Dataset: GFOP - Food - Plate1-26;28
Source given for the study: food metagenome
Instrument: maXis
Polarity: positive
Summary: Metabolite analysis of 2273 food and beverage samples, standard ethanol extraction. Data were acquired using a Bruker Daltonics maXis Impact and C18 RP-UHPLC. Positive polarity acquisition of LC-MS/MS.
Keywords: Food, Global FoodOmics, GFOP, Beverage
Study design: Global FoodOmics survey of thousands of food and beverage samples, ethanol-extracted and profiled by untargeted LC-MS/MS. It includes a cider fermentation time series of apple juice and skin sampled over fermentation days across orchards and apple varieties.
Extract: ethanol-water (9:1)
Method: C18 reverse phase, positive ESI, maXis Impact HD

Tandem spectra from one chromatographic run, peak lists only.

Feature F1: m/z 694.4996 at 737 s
{"peak_mz": [200.2363, 214.2520, 230.2471, 231.2482, 258.2932, 307.2614, 339.1522, 440.4811, 441.4917, 554.3764, 691.1282, 691.4706, 694.4992],
 "relInt": [8, 5, 9, 4, 4, 4, 4, 33, 5, 11, 5, 7, 100]}

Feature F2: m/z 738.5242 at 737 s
{"peak_mz": [200.2371, 230.2488, 307.2613, 311.1283, 605.4883, 735.4585, 738.5245],
 "relInt": [7, 7, 7, 10, 9, 26, 100]}

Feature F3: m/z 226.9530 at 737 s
{"peak_mz": [58.0682, 114.9594, 116.9710, 148.9601, 150.9572, 212.2371],
 "relInt": [17, 6, 13, 6, 6, 100]}

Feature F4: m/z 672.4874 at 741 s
{"peak_mz": [200.2377, 230.2473, 240.2689, 241.2708, 311.1266, 339.1594, 440.4843, 441.4865, 442.4931, 532.3648, 532.8780, 669.4165, 672.4840],
 "relInt": [6, 17, 11, 3, 4, 5, 100, 48, 3, 5, 4, 3, 73]}

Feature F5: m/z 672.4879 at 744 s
{"peak_mz": [230.2480, 231.2481, 240.2703, 440.4836, 441.4848, 442.4884, 532.3694, 532.8702, 541.3799, 669.4196, 672.4853],
 "relInt": [22, 7, 8, 100, 42, 10, 4, 5, 6, 5, 84]}

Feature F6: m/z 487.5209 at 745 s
{"peak_mz": [230.2484, 231.2515, 258.2797, 259.2828],
 "relInt": [91, 16, 100, 21]}

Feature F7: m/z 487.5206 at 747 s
{"peak_mz": [230.2486, 231.2520, 258.2794, 259.2833],
 "relInt": [98, 16, 100, 19]}

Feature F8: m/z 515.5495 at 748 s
{"peak_mz": [200.2375, 230.2466, 231.2505, 258.2800, 259.2823, 286.3108, 287.3123, 311.1283],
 "relInt": [4, 13, 4, 100, 20, 11, 4, 4]}

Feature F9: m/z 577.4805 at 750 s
{"peak_mz": [142.9375, 200.2361, 230.2478, 258.2791, 280.2629, 339.1533, 507.3398, 575.4078, 577.4806],
 "relInt": [2, 2, 3, 3, 2, 3, 2, 3, 100]}

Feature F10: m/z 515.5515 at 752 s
{"peak_mz": [200.2395, 230.2465, 258.2798, 259.2830, 286.3081, 311.1284],
 "relInt": [4, 11, 100, 20, 10, 3]}

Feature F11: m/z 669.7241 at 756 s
{"peak_mz": [200.2361, 230.2487, 240.2688, 422.4812, 440.4831, 441.4852, 442.4919, 667.3939],
 "relInt": [4, 25, 8, 3, 100, 36, 6, 4]}

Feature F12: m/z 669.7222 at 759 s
{"peak_mz": [200.2387, 214.2526, 230.2479, 231.2532, 240.2676, 440.4830, 441.4843, 442.4891, 667.3917, 667.4877],
 "relInt": [4, 3, 12, 4, 5, 100, 26, 5, 4, 4]}

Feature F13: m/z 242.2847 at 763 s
{"peak_mz": [70.0669, 182.1889, 240.2678, 242.2848],
 "relInt": [4, 2, 24, 100]}

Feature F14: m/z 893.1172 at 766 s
{"peak_mz": [230.2424, 263.2384, 307.2633, 603.3770, 603.8767, 604.3754, 743.4989, 743.9969, 827.0885, 877.5035, 890.3015, 891.5950, 893.1173],
 "relInt": [2, 3, 8, 4, 4, 1, 3, 2, 2, 2, 2, 3, 100]}

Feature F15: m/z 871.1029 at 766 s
{"peak_mz": [263.2255, 307.2611, 308.2643, 321.2487, 581.3558, 581.8613, 582.3515, 721.4717, 721.9862, 833.4642, 834.4825, 869.5837, 871.1044],
 "relInt": [2, 7, 1, 3, 5, 3, 2, 4, 2, 2, 2, 1, 100]}

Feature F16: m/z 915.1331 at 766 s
{"peak_mz": [307.2607, 308.2701, 625.3881, 625.8841, 765.5087, 913.6033, 915.1313],
 "relInt": [9, 4, 5, 2, 3, 3, 100]}

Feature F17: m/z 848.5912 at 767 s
{"peak_mz": [245.2291, 307.2632, 339.1517, 559.3474, 559.8442, 560.3567, 601.4875, 699.4623, 699.9622, 789.4459, 833.4742, 848.5891],
 "relInt": [3, 5, 2, 5, 5, 2, 2, 6, 6, 2, 2, 100]}

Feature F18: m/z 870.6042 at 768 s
{"peak_mz": [263.2350, 307.2639, 308.2682, 311.1277, 321.2288, 453.3191, 497.3465, 581.3567, 581.8507, 582.3733, 721.4689, 721.9788, 833.4684, 834.4703, 870.6019],
 "relInt": [2, 8, 3, 1, 2, 2, 2, 5, 3, 2, 2, 4, 3, 2, 100]}

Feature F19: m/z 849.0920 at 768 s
{"peak_mz": [307.2661, 308.2704, 321.2299, 559.3391, 559.8342, 560.8423, 602.4846, 699.4666, 699.9642, 789.4373, 833.4764, 847.5892, 849.0922],
 "relInt": [5, 1, 3, 9, 2, 1, 2, 6, 3, 3, 2, 2, 100]}

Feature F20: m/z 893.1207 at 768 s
{"peak_mz": [230.2434, 307.2640, 603.3642, 603.8779, 743.4936, 743.9852, 745.4295, 890.6506, 891.6164, 893.1183],
 "relInt": [3, 7, 2, 2, 3, 3, 2, 3, 3, 100]}

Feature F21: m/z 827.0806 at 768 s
{"peak_mz": [307.2554, 309.2757, 311.1226, 321.2383, 537.3320, 537.8397, 677.4524, 677.9498, 745.4209, 827.0785],
 "relInt": [5, 2, 2, 4, 9, 5, 5, 4, 4, 100]}

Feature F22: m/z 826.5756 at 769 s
{"peak_mz": [144.0795, 263.2336, 307.2623, 321.2420, 537.3284, 537.7924, 537.8372, 538.3286, 541.3667, 677.4507, 677.9525, 678.4555, 745.4261, 746.4222, 789.4554, 803.5217, 823.2208, 823.5142, 823.6185, 826.5770],
 "relInt": [2, 3, 3, 5, 8, 2, 4, 3, 3, 5, 7, 2, 4, 3, 3, 2, 2, 2, 4, 100]}

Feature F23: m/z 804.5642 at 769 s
{"peak_mz": [307.2627, 321.2420, 515.3138, 515.8212, 516.3297, 601.4960, 655.4437, 655.9382, 702.3934, 804.5623],
 "relInt": [8, 5, 9, 7, 4, 5, 8, 5, 4, 100]}

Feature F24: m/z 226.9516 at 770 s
{"peak_mz": [58.0681, 85.1030, 116.9752, 148.9586, 150.9636, 198.2225, 211.1228, 212.2371],
 "relInt": [27, 7, 5, 9, 5, 9, 4, 100]}

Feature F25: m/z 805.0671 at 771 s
{"peak_mz": [200.2424, 263.2321, 307.2648, 311.1296, 321.2413, 497.3486, 515.3222, 515.8256, 655.4375, 655.9468, 701.3954, 745.4175, 803.5159, 805.0644],
 "relInt": [4, 3, 7, 4, 7, 4, 6, 4, 7, 4, 3, 4, 6, 100]}

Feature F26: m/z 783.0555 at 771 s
{"peak_mz": [230.2482, 258.2827, 307.2644, 541.3778, 633.4315, 783.0522],
 "relInt": [9, 6, 13, 6, 7, 100]}

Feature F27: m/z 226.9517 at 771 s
{"peak_mz": [58.0676, 114.9561, 116.9709, 132.9660, 148.9592, 150.9585, 198.2226, 212.2379],
 "relInt": [17, 6, 6, 5, 7, 5, 7, 100]}

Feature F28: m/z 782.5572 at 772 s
{"peak_mz": [307.2674, 339.1602, 782.5507],
 "relInt": [9, 6, 100]}
